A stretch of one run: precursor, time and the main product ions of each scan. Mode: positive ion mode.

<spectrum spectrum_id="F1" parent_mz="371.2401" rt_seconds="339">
<mz>371.2399 329.1928 297.4835 288.4830</mz>
<intensity>100.0 13.8 3.0 1.8</intensity>
</spectrum>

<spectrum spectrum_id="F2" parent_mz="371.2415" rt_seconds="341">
<mz>371.2411 329.1984 297.4875</mz>
<intensity>100.0 10.5 5.0</intensity>
</spectrum>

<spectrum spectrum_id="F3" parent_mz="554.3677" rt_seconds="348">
<mz>117.0921 467.2996 175.1326 495.2904 233.1752 59.0505 552.2826</mz>
<intensity>100.0 89.5 69.3 66.3 35.2 25.3 24.1</intensity>
</spectrum>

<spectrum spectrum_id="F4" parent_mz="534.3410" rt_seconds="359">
<mz>449.2854 447.2724 445.2563 433.2943 450.2882 236.1467 446.2613 448.2749 477.2875 429.2571 431.2759 534.3479 459.2653 451.3006 303.2288 434.3007 473.2622 475.2716 237.1575 227.1438 460.2662</mz>
<intensity>100.0 69.1 59.5 23.2 21.7 15.6 15.2 14.4 9.9 9.8 9.8 9.4 9.1 7.6 4.4 3.7 3.6 3.3 2.9 2.8 2.7</intensity>
</spectrum>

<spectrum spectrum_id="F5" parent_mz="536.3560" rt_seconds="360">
<mz>449.2878 450.2912 433.2921 536.3550 447.2714 459.2696 236.1489 477.2811 434.2957 451.2955 460.2725 448.2770 431.2751 478.2881</mz>
<intensity>100.0 28.2 19.2 18.3 13.1 10.7 8.6 7.1 6.3 5.8 4.0 3.2 3.0 2.2</intensity>
</spectrum>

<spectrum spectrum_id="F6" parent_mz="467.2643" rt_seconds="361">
<mz>236.1493 237.1533 448.3072 305.2096 144.1006 105.0696 162.1131 97.0286 85.0287 133.0996 121.1008 93.0698 127.0389 145.1009 119.0846 147.1159 91.0524 131.0842 189.1635 449.3066</mz>
<intensity>100.0 13.5 6.6 6.6 5.0 4.2 3.9 3.8 3.4 3.4 3.0 3.0 2.6 2.6 2.6 2.5 2.4 2.3 2.1 2.0</intensity>
</spectrum>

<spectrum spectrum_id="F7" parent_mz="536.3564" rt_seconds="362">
<mz>447.2713 449.2877 448.2762 450.2924 236.1500 431.2762 433.2915 475.2668 536.3524 459.2714 534.3421 477.2794 434.2964 451.2996 476.2672 303.2290 432.2766 237.1536 520.3583 446.2586 460.2746 452.2959 174.1457</mz>
<intensity>100.0 84.2 29.8 24.8 23.4 20.2 16.4 15.1 13.3 9.3 9.0 6.9 6.5 6.0 5.7 5.7 3.7 3.7 3.3 2.3 2.3 2.0 2.0</intensity>
</spectrum>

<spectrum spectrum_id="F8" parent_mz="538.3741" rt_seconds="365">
<mz>538.3745 236.1492 303.2322 520.3639 451.3051 449.2903 494.3859 304.2350 521.3666 479.3001 179.1445 237.1507 433.2931 452.3071 144.1005 448.2753 275.2372 450.2887 205.1637 495.3860 162.1155 480.2954 238.1588 535.3381 522.3682 536.3617 305.2354 321.2419</mz>
<intensity>100.0 51.4 24.8 12.3 9.3 6.8 6.3 6.1 5.2 4.9 4.5 4.5 3.9 3.9 3.2 2.6 2.4 2.1 1.9 1.8 1.6 1.6 1.4 1.3 1.2 1.2 1.1 1.1</intensity>
</spectrum>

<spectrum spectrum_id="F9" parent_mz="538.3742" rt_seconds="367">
<mz>538.3728 236.1491 303.2328 448.2768 520.3652 451.3057 447.2717 449.2868 479.2987 237.1522 179.1445 304.2354 494.3827 432.2781 521.3685 476.2697 452.3045 303.1058 144.1013 433.2898 205.1609 536.3610 275.2390 450.2876 495.3796 435.3139 480.3137 535.3446</mz>
<intensity>100.0 59.7 24.3 20.3 14.7 9.3 7.5 6.4 6.2 6.1 5.8 5.1 5.0 4.3 4.2 3.4 3.2 3.0 2.7 2.5 2.0 2.0 1.8 1.8 1.7 1.5 1.5 1.5</intensity>
</spectrum>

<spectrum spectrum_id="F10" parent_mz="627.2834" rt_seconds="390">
<mz>627.2828 624.0316 567.2593 625.0373 568.2651 625.2654 507.2304 337.0979 508.2495 609.2697 315.2029 495.2368</mz>
<intensity>100.0 20.2 16.3 4.2 3.9 2.5 2.3 1.6 1.4 1.4 1.4 1.4</intensity>
</spectrum>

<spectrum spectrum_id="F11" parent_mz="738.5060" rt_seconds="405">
<mz>738.5050 317.2117</mz>
<intensity>100.0 1.8</intensity>
</spectrum>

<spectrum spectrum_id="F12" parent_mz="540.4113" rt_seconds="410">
<mz>157.1215 537.3063 538.3083 239.2399 313.2764 215.1608 538.3745 158.1246 109.0287 115.0773 236.1533 132.9961 111.0410 151.0021 81.0741 127.0400</mz>
<intensity>100.0 90.9 74.8 37.9 27.1 26.0 20.3 18.3 18.2 14.7 14.6 13.9 13.6 12.0 10.7 10.4</intensity>
</spectrum>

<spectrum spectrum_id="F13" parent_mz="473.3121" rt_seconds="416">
<mz>236.1490 454.3530 237.1527 144.1005 311.2575 455.3513</mz>
<intensity>100.0 11.3 9.4 3.9 3.4 2.9</intensity>
</spectrum>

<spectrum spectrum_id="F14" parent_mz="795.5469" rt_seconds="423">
<mz>795.5453 175.1329 117.0917</mz>
<intensity>100.0 0.7 0.6</intensity>
</spectrum>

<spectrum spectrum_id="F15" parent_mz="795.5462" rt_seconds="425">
<mz>795.5436 236.1486</mz>
<intensity>100.0 0.9</intensity>
</spectrum>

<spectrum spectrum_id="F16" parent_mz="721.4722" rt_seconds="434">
<mz>721.4728 363.1794 307.1572 325.1701 339.1957 578.5231 101.0580</mz>
<intensity>100.0 7.8 7.2 5.2 3.8 3.7 3.1</intensity>
</spectrum>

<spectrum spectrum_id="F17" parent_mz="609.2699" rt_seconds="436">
<mz>609.2666 551.2244 305.1406 567.2997 579.2593 307.1601 538.2617 552.2367 287.1284 523.1987 539.2614 317.2094 519.2208 491.2157 565.2448</mz>
<intensity>100.0 26.0 17.8 14.0 13.0 12.9 12.6 12.1 9.4 9.2 9.2 7.5 7.5 7.2 6.1</intensity>
</spectrum>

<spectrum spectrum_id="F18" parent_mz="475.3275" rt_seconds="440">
<mz>236.1497 313.2755 456.3712 239.2401 314.2708 237.1518 162.1165 457.3794 127.0401</mz>
<intensity>100.0 25.5 14.4 12.7 9.5 8.5 6.3 6.0 5.1</intensity>
</spectrum>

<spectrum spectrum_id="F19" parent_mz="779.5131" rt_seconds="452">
<mz>779.5125 101.0613 184.0689</mz>
<intensity>100.0 4.6 4.1</intensity>
</spectrum>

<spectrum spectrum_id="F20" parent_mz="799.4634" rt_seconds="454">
<mz>799.4634 505.2422 535.2856 797.4446 184.0743 506.2486</mz>
<intensity>100.0 10.5 7.5 5.0 2.7 2.1</intensity>
</spectrum>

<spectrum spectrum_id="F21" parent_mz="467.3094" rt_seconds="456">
<mz>467.3098 464.8029 464.3046 389.2643</mz>
<intensity>100.0 5.6 3.8 3.2</intensity>
</spectrum>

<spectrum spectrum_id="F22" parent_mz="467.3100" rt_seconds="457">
<mz>467.3093 464.3063 464.8025 389.2512 447.2916</mz>
<intensity>100.0 5.4 3.4 3.4 2.6</intensity>
</spectrum>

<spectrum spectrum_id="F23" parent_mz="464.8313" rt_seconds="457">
<mz>463.3044 313.1971 331.2078 389.2479 447.2877</mz>
<intensity>100.0 51.8 45.1 42.0 41.0</intensity>
</spectrum>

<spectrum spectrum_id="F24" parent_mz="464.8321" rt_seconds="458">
<mz>463.3056 117.0914 447.2860</mz>
<intensity>100.0 33.5 22.7</intensity>
</spectrum>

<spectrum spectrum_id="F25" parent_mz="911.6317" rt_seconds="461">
<mz>911.6308 117.0905</mz>
<intensity>100.0 4.1</intensity>
</spectrum>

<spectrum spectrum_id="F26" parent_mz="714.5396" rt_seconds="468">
<mz>157.1218 99.0809 117.0917 577.5154</mz>
<intensity>100.0 49.7 25.5 21.5</intensity>
</spectrum>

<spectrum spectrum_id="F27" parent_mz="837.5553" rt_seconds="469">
<mz>837.5577 449.1758 375.2517 485.1512 575.5023 451.1725 375.1446 487.1580 391.2130 483.3102 101.0582 450.1752 427.1974</mz>
<intensity>100.0 17.2 11.2 8.3 8.1 7.9 7.0 5.8 5.4 5.2 5.2 4.4 3.3</intensity>
</spectrum>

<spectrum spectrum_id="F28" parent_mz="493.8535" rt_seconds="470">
<mz>447.3025 307.1443 140.0721</mz>
<intensity>100.0 88.5 77.9</intensity>
</spectrum>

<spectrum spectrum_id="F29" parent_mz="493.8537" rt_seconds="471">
<mz>413.3266 389.2446 175.1319 375.2505 140.0659</mz>
<intensity>100.0 85.1 80.5 79.7 64.1</intensity>
</spectrum>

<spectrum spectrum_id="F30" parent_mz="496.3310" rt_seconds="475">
<mz>496.3308 236.1478 447.2970 331.2152 389.2564 390.2525 493.8219</mz>
<intensity>100.0 4.0 3.5 2.6 2.4 2.4 2.0</intensity>
</spectrum>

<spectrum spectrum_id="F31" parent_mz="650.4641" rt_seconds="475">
<mz>650.4642 390.2496 236.1495 496.3692 391.2552 392.2597 372.2394 144.1013 478.3541 497.3625</mz>
<intensity>100.0 51.0 19.6 17.6 15.3 6.4 5.3 4.0 4.0 2.9</intensity>
</spectrum>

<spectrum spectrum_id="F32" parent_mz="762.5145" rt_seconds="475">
<mz>762.5167 744.5049 745.5084 484.2937 496.3679 184.0756 502.3022 179.1428 230.1640 746.5208 229.1569 478.3545 485.2990</mz>
<intensity>100.0 54.1 22.4 18.8 12.2 11.8 8.8 8.4 7.3 7.2 6.0 4.8 4.4</intensity>
</spectrum>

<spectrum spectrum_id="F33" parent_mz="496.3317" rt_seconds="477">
<mz>496.3310 311.1932 236.1473 447.2954 329.2029</mz>
<intensity>100.0 11.6 9.2 4.9 3.5</intensity>
</spectrum>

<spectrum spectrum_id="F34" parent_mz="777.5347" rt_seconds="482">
<mz>777.5350 184.0730 157.1234</mz>
<intensity>100.0 2.3 1.0</intensity>
</spectrum>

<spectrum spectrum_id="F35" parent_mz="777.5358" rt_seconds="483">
<mz>777.5354 184.0739 158.1266 735.4858 99.0817</mz>
<intensity>100.0 1.9 1.0 0.9 0.7</intensity>
</spectrum>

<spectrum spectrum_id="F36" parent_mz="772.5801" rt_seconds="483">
<mz>157.1211 215.1625 184.0750 99.0789 158.1228</mz>
<intensity>100.0 19.9 15.0 13.7 11.2</intensity>
</spectrum>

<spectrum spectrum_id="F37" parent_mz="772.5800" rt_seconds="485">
<mz>157.1211 772.5909 99.0808 184.0726 215.1688 115.0728 158.1235</mz>
<intensity>100.0 41.3 34.5 26.5 20.6 18.2 17.2</intensity>
</spectrum>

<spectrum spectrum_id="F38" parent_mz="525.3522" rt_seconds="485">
<mz>525.3517 437.3258 438.3318 421.3269 447.2914 522.8438 371.2400</mz>
<intensity>100.0 27.1 8.6 3.3 2.8 2.5 2.0</intensity>
</spectrum>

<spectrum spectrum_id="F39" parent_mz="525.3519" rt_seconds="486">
<mz>525.3510 437.3248 522.8461 438.3340 175.1340 421.3354 522.3314 429.2842 331.2071</mz>
<intensity>100.0 4.3 1.9 1.7 1.5 1.4 1.4 1.2 1.1</intensity>
</spectrum>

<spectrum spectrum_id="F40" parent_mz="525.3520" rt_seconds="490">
<mz>525.3516 447.2913 389.2495 505.3340 313.2015 331.2095 522.8502 522.3435 437.3270 117.0931 523.3420 233.1717</mz>
<intensity>100.0 4.4 2.9 2.4 2.3 2.2 1.4 1.4 1.3 1.1 1.0 1.0</intensity>
</spectrum>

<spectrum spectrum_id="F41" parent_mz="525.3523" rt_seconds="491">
<mz>525.3502 236.1497 447.2914 389.2530 117.0914 175.1272 331.2103 505.3375 522.8439 522.3514 313.2027</mz>
<intensity>100.0 8.8 3.5 3.1 2.9 2.1 1.9 1.9 1.9 1.6 1.5</intensity>
</spectrum>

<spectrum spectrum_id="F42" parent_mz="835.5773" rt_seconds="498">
<mz>835.5792 575.4984 157.1257 576.5087 651.5349</mz>
<intensity>100.0 1.8 1.4 1.1 0.8</intensity>
</spectrum>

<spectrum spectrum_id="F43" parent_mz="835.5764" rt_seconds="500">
<mz>835.5785 157.1236 576.4977 184.0685 575.4943</mz>
<intensity>100.0 1.3 0.9 0.7 0.7</intensity>
</spectrum>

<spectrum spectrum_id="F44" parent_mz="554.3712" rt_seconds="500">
<mz>554.3745 117.0909 551.3621 447.2941</mz>
<intensity>100.0 1.9 1.7 1.4</intensity>
</spectrum>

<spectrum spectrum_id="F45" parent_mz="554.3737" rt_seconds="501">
<mz>554.3745 551.3723 447.2926 117.0912 175.1340 233.1747 551.8621 505.3391 448.2977</mz>
<intensity>100.0 1.6 1.5 1.4 1.2 1.2 1.0 0.8 0.6</intensity>
</spectrum>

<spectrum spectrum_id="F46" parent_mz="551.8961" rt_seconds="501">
<mz>117.0902 175.1325 549.2574 233.1733 505.3365 331.2152 389.2503 429.2899 118.0952 447.2896 313.1975</mz>
<intensity>100.0 93.8 84.9 62.0 60.9 60.4 53.7 42.7 41.7 41.1 40.1</intensity>
</spectrum>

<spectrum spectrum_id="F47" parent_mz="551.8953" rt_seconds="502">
<mz>175.1326 505.3348 117.0926 389.2531 233.1739 447.2929 371.2414 390.2527</mz>
<intensity>100.0 93.8 87.8 65.9 41.8 40.6 34.1 31.4</intensity>
</spectrum>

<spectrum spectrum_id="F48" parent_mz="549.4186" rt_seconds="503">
<mz>389.2516 117.0901 447.2949 175.1303 233.1711 505.3373 313.1952 371.2390 331.2059 157.1043 186.1248 137.1073 546.3927</mz>
<intensity>100.0 72.0 53.6 49.5 39.8 37.9 36.5 25.8 22.1 21.2 21.2 18.6 16.5</intensity>
</spectrum>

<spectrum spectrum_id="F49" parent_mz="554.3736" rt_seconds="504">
<mz>554.3732 447.2943 505.3372 117.0918 389.2527 175.1316 551.3627 487.3314 448.2970 313.1979 390.2503 233.1700 331.2063 186.1256 371.2408 115.0775</mz>
<intensity>100.0 2.8 2.2 2.1 1.9 1.0 0.9 0.8 0.8 0.7 0.7 0.7 0.6 0.6 0.5 0.5</intensity>
</spectrum>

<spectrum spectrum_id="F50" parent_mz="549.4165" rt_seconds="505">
<mz>117.0895 389.2504 505.3333 447.2946 233.1760 331.2150 313.2016 448.2997 157.1029 175.1320</mz>
<intensity>100.0 95.0 91.3 85.1 75.5 53.5 42.3 41.1 38.2 37.4</intensity>
</spectrum>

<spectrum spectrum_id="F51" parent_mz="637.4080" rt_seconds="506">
<mz>637.4092 353.2693 343.1862 317.1999 567.3280 287.1640</mz>
<intensity>100.0 7.5 3.9 2.9 2.9 2.8</intensity>
</spectrum>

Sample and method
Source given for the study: food metagenome
MS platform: maXis
Method: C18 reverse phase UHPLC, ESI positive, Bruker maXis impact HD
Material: Algae_dried
Food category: food_source_NOS
Extract: ethanol-water (19:1)
Setting: solid material, frozen
Title: GFOP - Food - Beverage - Data set 1
